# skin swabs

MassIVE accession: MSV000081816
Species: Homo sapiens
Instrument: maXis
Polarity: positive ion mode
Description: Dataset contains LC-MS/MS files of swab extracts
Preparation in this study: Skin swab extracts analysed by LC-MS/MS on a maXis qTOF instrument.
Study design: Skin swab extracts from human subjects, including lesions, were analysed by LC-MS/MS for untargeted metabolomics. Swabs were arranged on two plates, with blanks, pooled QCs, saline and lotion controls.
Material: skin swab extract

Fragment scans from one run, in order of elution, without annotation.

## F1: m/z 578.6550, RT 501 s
strong (>30%): 578.655
medium (5-30%): 575.897 575.387 296.322 291.216 228.122 101.071 99.076
weak (<5%): 263.243 219.212

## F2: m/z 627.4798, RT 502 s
strong (>30%): 627.476 319.264 261.220
medium (5-30%): 377.304 371.098 320.273 301.258 291.212 163.113 117.092

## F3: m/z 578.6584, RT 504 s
strong (>30%): 578.658
medium (5-30%): 575.893 575.844 493.479 410.768 317.176 209.148 175.133 117.090 96.921

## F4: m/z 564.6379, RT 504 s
strong (>30%): 564.646 327.332 282.277
medium (5-30%): 310.311 299.307 297.952 284.817 283.282 268.245 251.202

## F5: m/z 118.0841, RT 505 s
strong (>30%): 118.085
medium (5-30%): 118.292 117.958
weak (<5%): 118.319

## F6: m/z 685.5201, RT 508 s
strong (>30%): 683.549 377.305 319.261 309.209 262.224 261.221 193.123 175.131 169.093 115.073

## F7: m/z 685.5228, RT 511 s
strong (>30%): 685.532 683.537 319.258 261.218
medium (5-30%): 321.262 320.265 309.224 262.219 234.173 177.126

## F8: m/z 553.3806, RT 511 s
strong (>30%): 553.377 550.625
medium (5-30%): 551.626 299.355 298.344 115.109
weak (<5%): 551.415 547.371 315.010 223.058

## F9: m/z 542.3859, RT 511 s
strong (>30%): 371.257 233.173 214.151 173.151 117.090 115.111 101.097
medium (5-30%): 243.169 100.072 81.028

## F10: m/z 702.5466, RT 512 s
strong (>30%): 702.553 319.257 262.218 261.222 193.115
medium (5-30%): 699.484 661.796 193.136 150.044 135.077

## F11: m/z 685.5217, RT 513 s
strong (>30%): 685.531 683.539 319.260 261.221
medium (5-30%): 377.302 320.264 262.233 233.173 163.107 117.089

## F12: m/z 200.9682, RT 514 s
strong (>30%): 200.972 193.005 182.958 159.945 155.974 148.144 137.963

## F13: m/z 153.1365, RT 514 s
strong (>30%): 153.137
medium (5-30%): 110.665
weak (<5%): 127.206

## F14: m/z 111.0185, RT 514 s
strong (>30%): 111.061 110.069
medium (5-30%): 111.087 111.017
weak (<5%): 111.111

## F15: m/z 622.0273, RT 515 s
strong (>30%): 622.025
medium (5-30%): 604.606 580.373 558.010 523.157 430.283 382.769 233.169 157.120 117.088

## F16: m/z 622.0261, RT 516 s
strong (>30%): 622.030
medium (5-30%): 619.446 603.423 419.015 331.949 264.180 252.228 206.135 99.083 81.026

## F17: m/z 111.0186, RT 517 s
strong (>30%): 108.518 99.510 90.505
medium (5-30%): 90.661
weak (<5%): 90.582

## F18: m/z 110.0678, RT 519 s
strong (>30%): 110.070
medium (5-30%): 90.506
weak (<5%): 90.530

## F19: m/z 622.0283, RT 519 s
strong (>30%): 622.028
medium (5-30%): 362.271 309.954 290.922 287.952 272.945 245.933 229.123 155.177 117.091

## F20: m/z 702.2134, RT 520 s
strong (>30%): 446.116 445.120 429.092 372.097 371.102 356.074 355.066
medium (5-30%): 359.030 266.997 223.062

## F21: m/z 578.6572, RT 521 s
strong (>30%): 578.658
medium (5-30%): 576.634 576.392 249.219 243.167 231.191 182.195 173.153 115.113 80.945

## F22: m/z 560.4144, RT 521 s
strong (>30%): 349.253 175.131 173.152 117.089 115.110
medium (5-30%): 291.211 233.173 175.158 174.129 166.134

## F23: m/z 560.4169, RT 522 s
strong (>30%): 233.177 173.152 117.089 115.112
medium (5-30%): 298.859 291.212 289.238 175.133 174.160 101.094

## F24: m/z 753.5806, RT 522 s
strong (>30%): 753.583
weak (<5%): 751.524 751.482 750.510 674.490 411.302 335.063 256.814 177.049 117.090

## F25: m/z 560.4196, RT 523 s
strong (>30%): 233.173 175.138 173.147 117.091 115.110 115.077
medium (5-30%): 421.182 344.754 291.216 191.125

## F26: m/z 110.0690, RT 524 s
strong (>30%): 110.070
medium (5-30%): 109.075
weak (<5%): 110.096

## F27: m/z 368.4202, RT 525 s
strong (>30%): 368.424
medium (5-30%): 323.044 310.269 307.127 299.801 228.127 206.122 190.902 163.978 147.028

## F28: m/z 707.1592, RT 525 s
strong (>30%): 626.939 549.452 546.352 533.329 358.809 312.297 297.206 251.180 225.060 162.902

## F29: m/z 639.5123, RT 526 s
strong (>30%): 639.513
medium (5-30%): 603.369 231.087 175.134
weak (<5%): 559.640 546.657 399.777 388.838 303.836 117.089

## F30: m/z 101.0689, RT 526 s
strong (>30%): 101.088 101.069 100.078

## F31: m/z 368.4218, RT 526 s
strong (>30%): 368.423
medium (5-30%): 366.372 341.051 339.174 325.056 324.034 311.287 228.130 203.067 184.176

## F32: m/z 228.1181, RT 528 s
strong (>30%): 228.116
medium (5-30%): 213.101 185.975 185.105
weak (<5%): 125.057

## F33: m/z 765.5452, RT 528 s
strong (>30%): 765.550 117.090
medium (5-30%): 559.517 505.082 233.175 231.191 175.131 115.074 101.095 99.082

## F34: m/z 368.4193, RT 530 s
strong (>30%): 368.422
medium (5-30%): 366.146 312.186 268.260 228.125 227.137 211.181 200.080
weak (<5%): 237.210

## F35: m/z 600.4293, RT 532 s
strong (>30%): 289.236 173.154 117.089 115.109
medium (5-30%): 407.300 371.239 347.280 307.255 231.204 174.156

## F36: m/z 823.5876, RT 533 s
strong (>30%): 823.589
weak (<5%): 821.594 821.571 820.609 738.504 737.476 561.376 503.318 228.097 185.017

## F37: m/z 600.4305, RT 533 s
strong (>30%): 231.197 173.152 117.088 115.108
medium (5-30%): 429.275 427.302 311.215 243.170 214.150 175.130

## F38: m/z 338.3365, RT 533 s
strong (>30%): 338.340 303.299
medium (5-30%): 292.897 274.211 218.865 185.862 177.161 128.107 107.085 97.058

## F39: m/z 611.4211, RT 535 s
strong (>30%): 611.424
medium (5-30%): 283.252 228.097 173.148 117.092 115.106
weak (<5%): 609.449 441.048 439.953 140.052

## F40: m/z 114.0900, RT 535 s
strong (>30%): 114.090
medium (5-30%): 96.079

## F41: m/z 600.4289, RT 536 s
strong (>30%): 543.388 538.023 516.681 173.154 131.104 117.089 115.108
medium (5-30%): 347.290 282.209 98.982

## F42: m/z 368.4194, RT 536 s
strong (>30%): 368.424
medium (5-30%): 338.881 160.915
weak (<5%): 251.166

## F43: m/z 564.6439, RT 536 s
strong (>30%): 564.643 282.280
medium (5-30%): 562.126 431.254 354.810 311.310 310.308 309.326 228.118 217.136

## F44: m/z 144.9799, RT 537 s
strong (>30%): 144.980 131.960 121.964
medium (5-30%): 132.953 127.057 123.959 103.955

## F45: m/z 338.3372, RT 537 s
strong (>30%): 338.337 336.225 321.322 319.864 319.223 309.904 281.200 251.234 240.218 149.126

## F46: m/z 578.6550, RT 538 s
strong (>30%): 578.655
medium (5-30%): 576.616 542.462 509.301 483.713 475.052 326.378 324.302 284.216 112.056

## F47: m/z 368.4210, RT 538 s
strong (>30%): 368.419
medium (5-30%): 366.873 366.358 351.145 284.808 236.121 230.136 228.120 227.015 112.070

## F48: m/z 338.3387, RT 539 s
strong (>30%): 322.315 321.313 303.286 193.972 178.128 125.081 111.078 103.073
medium (5-30%): 247.234 149.055

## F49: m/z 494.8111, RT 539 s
strong (>30%): 489.811 397.808 179.090
medium (5-30%): 475.418 435.819 363.802 308.033 303.308 290.788 151.152

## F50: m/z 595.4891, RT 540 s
strong (>30%): 595.491
medium (5-30%): 593.596 228.122
weak (<5%): 545.412 439.111 433.301 407.299 175.129 157.124 123.081

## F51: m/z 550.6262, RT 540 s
strong (>30%): 550.629
medium (5-30%): 298.344 115.115
weak (<5%): 537.003 510.337 482.386 311.290 253.210 231.207 178.103

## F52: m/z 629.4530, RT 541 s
strong (>30%): 429.282 371.238 365.281 347.275 272.203 185.135 173.152 80.950
medium (5-30%): 214.150 81.031

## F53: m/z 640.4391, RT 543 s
strong (>30%): 640.444
medium (5-30%): 637.956 243.172 231.194 117.090
weak (<5%): 638.457 629.460 481.304 347.281 265.025

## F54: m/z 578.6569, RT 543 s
strong (>30%): 578.659
medium (5-30%): 366.180 327.379 299.349 298.342 282.340 201.112 199.056 144.911 90.980

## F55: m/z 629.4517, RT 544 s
strong (>30%): 233.171 231.192 173.153 117.089 115.110
medium (5-30%): 371.249 347.282 175.128 156.140 101.098

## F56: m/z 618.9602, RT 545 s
strong (>30%): 233.173 175.131 173.154 117.090 116.111 115.109
medium (5-30%): 617.432 350.266 291.207 204.152

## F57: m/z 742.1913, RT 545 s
strong (>30%): 503.102 429.085 300.059 299.057 281.047
medium (5-30%): 505.104 504.102 359.023 355.067 282.055

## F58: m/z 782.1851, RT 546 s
strong (>30%): 782.187
medium (5-30%): 447.116 417.022 374.102 373.095 371.112 355.065 281.048 224.067 223.063

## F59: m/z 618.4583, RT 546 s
strong (>30%): 175.136 173.152 117.089 115.109
medium (5-30%): 331.203 251.188 233.171 232.198 101.095 99.081

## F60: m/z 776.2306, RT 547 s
strong (>30%): 503.107 446.115 445.108 373.094 371.094 355.069 299.058 285.006 281.048 223.060

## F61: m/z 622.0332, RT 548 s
strong (>30%): 622.031
medium (5-30%): 537.999 397.800 378.040 371.173 272.923 267.927 257.211 141.107 115.112

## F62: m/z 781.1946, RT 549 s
strong (>30%): 781.192 779.595 693.992
medium (5-30%): 660.613 547.336 480.947 373.102 371.097 355.080 287.948

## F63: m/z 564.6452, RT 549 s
strong (>30%): 564.647 282.280
medium (5-30%): 429.296 360.251 336.138 327.330 310.305 308.290 232.955 228.117

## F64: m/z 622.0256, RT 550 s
strong (>30%): 622.027
medium (5-30%): 619.114 579.547 413.282 363.802 251.990 249.979 248.073 228.115 175.129

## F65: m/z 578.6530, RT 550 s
strong (>30%): 578.651
medium (5-30%): 408.215 341.350 313.279 299.052 251.140 246.106 240.961 190.897 173.111

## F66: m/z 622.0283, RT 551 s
strong (>30%): 622.023
medium (5-30%): 605.134 583.585 577.320 540.000 519.969 478.955 369.191 228.912 191.900

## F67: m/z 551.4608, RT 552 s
strong (>30%): 551.459
weak (<5%): 548.629 543.753 314.271 298.359 296.264 282.281 228.127 180.868 117.959

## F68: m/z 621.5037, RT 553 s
strong (>30%): 621.508
medium (5-30%): 619.414 415.974 132.102
weak (<5%): 601.547 430.103 384.713 271.928 256.228 246.136

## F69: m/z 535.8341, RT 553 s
strong (>30%): 489.805 471.798 408.789 363.789 318.791 282.278 274.802
medium (5-30%): 477.290 404.810 283.280

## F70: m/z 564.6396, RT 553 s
strong (>30%): 564.638
medium (5-30%): 549.172 333.941 311.301 310.298 306.285 299.266 284.257 282.276 281.289

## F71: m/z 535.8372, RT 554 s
strong (>30%): 471.798 318.788 283.284 282.278 281.289
medium (5-30%): 512.825 489.763 453.795 381.811 316.792

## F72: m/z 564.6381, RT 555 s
strong (>30%): 564.641 310.305 228.118
medium (5-30%): 458.303 375.036 330.844 327.332 311.311 282.279 267.103

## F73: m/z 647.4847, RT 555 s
strong (>30%): 233.171 175.135 173.152 117.088
medium (5-30%): 645.583 591.544 478.991 263.094 115.111 115.074

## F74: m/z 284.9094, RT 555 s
strong (>30%): 243.883
medium (5-30%): 261.890 235.892 232.859 228.119 225.188 222.859 199.194 181.159 116.051

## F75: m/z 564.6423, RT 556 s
strong (>30%): 564.645 228.122
medium (5-30%): 562.498 387.015 327.309 298.348 283.282 282.274 281.241 160.981

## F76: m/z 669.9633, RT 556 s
strong (>30%): 669.964
medium (5-30%): 667.017 485.354 418.312 400.788 347.282 296.943 231.187 173.147 115.108

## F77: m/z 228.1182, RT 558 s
strong (>30%): 228.118
medium (5-30%): 226.215

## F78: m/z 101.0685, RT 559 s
strong (>30%): 101.068
medium (5-30%): 101.114 101.099 100.061

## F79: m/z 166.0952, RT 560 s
strong (>30%): 80.950
medium (5-30%): 124.074

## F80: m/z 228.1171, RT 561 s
strong (>30%): 228.117
medium (5-30%): 204.991 203.984 194.156 182.966 180.993 156.983

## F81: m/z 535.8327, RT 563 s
strong (>30%): 489.803 381.799 363.786 318.791 299.301 282.275
medium (5-30%): 451.789 408.781 379.780 273.790

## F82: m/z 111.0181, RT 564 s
strong (>30%): 99.508
medium (5-30%): 109.510 108.515 100.506 100.009 99.010

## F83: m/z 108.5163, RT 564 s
strong (>30%): 90.503

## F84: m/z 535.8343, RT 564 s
strong (>30%): 489.800 471.786 453.780 408.781 318.791 282.273
medium (5-30%): 490.795 363.778 299.300 281.292

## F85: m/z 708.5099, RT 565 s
strong (>30%): 708.513 663.453 607.395 495.260
medium (5-30%): 664.457 551.332 496.272 440.207 439.200 383.138

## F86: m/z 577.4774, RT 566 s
strong (>30%): 577.481
medium (5-30%): 295.273 233.937 216.076 195.077
weak (<5%): 574.997 309.936 291.222 214.040 85.097

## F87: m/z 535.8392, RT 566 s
strong (>30%): 489.808 471.792
medium (5-30%): 512.822 408.796 363.783 334.810 318.794 282.281 281.302 274.804

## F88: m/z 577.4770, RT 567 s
strong (>30%): 577.474
medium (5-30%): 539.409 518.996 336.181 326.380 291.020 213.114 208.920 175.132 95.086

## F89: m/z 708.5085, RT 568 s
strong (>30%): 708.509 663.443 607.394 495.267 439.203 327.077
medium (5-30%): 664.461 551.329 496.266 328.081

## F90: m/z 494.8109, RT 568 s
strong (>30%): 489.808
medium (5-30%): 471.791 453.781 363.787 354.813 318.783 290.797 225.125 211.105 154.055

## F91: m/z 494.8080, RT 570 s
strong (>30%): 489.803 471.797 363.788 318.791
medium (5-30%): 492.403 487.812 469.806 408.776 186.056 124.084

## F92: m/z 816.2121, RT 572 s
strong (>30%): 356.067 355.065 299.057
medium (5-30%): 504.104 429.083 415.023 357.057 326.959 281.051 239.094

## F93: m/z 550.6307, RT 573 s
strong (>30%): 548.618 548.548 548.473 454.968 363.128 347.932 312.309 297.292 296.290 282.280

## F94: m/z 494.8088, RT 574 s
strong (>30%): 489.814 471.790 453.781 319.796 318.814 318.788 316.795 228.797
medium (5-30%): 363.791 216.797

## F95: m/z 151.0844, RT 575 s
strong (>30%): 151.083 120.907 91.053

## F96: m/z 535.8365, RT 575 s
strong (>30%): 489.808 471.797 408.787 282.277
medium (5-30%): 512.821 488.811 453.778 363.791 299.303 274.796

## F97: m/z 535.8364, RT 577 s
strong (>30%): 489.801 471.787 408.785 363.786 318.787 282.277
medium (5-30%): 406.788 319.794 274.799 273.789

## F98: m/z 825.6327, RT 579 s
strong (>30%): 825.644
medium (5-30%): 802.956 733.501 706.811 683.448 561.355 327.756 291.215 175.132 173.151

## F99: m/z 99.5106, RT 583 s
strong (>30%): 99.510 99.057 99.013

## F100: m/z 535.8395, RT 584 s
strong (>30%): 489.806 471.795 408.794 381.802 318.791 282.277 274.796
medium (5-30%): 490.796 487.807 426.803
